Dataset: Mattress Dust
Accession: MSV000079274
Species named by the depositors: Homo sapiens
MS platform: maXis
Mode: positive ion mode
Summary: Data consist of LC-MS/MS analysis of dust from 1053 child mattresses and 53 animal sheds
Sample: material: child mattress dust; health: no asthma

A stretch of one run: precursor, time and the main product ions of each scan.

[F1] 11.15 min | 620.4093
133.086(3)
144.076(3)
166.087(2)
177.110(4)
178.113(2)
281.252(2)
283.265(2)
333.187(1)
617.452(3)
618.447(3)
620.410(100)

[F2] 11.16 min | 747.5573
745.490(3)
747.556(100)

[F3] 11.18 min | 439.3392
438.501(10)
439.339(100)
439.502(5)

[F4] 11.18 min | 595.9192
133.085(100)
144.076(58)
166.090(22)
177.112(53)
188.103(22)
221.140(29)
255.232(60)
269.246(31)
271.261(33)
283.264(21)
329.303(44)
377.209(31)
421.241(23)
457.314(22)

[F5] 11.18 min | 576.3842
133.085(3)
144.075(2)
166.089(2)
177.112(4)
221.139(1)
333.187(1)
377.215(2)
419.218(1)
421.241(2)
526.294(1)
569.313(1)
573.433(3)
574.435(1)
576.384(100)

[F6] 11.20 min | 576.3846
133.086(3)
144.076(3)
166.090(2)
177.111(3)
188.103(2)
289.161(1)
333.186(1)
375.194(1)
377.213(2)
421.243(1)
463.252(1)
525.290(1)
569.319(2)
576.384(100)

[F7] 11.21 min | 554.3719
144.076(5)
166.090(4)
177.112(4)
188.103(2)
199.168(2)
283.260(2)
333.193(3)
377.212(2)
495.437(2)
525.291(2)
550.627(2)
551.631(7)
552.637(3)
554.372(100)

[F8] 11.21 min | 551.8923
133.086(100)
144.076(66)
166.091(87)
177.111(96)
188.106(40)
221.141(36)
298.344(28)
333.189(31)
377.214(41)
421.241(26)
463.252(26)
495.438(36)
515.352(25)
525.284(30)

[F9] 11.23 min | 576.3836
144.077(4)
166.088(4)
177.112(3)
573.428(4)
574.435(5)
576.384(100)

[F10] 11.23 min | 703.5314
311.290(2)
701.511(2)
703.534(100)

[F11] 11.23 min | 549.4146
133.086(100)
144.075(91)
155.099(28)
166.089(56)
177.112(89)
188.102(47)
215.124(67)
267.121(27)
298.342(37)
303.177(35)
333.185(39)
377.211(29)
421.236(35)
525.291(42)

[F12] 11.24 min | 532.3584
133.086(7)
144.074(2)
166.090(3)
177.112(6)
188.102(3)
377.215(2)
481.259(1)
525.288(4)
529.412(2)
532.358(100)
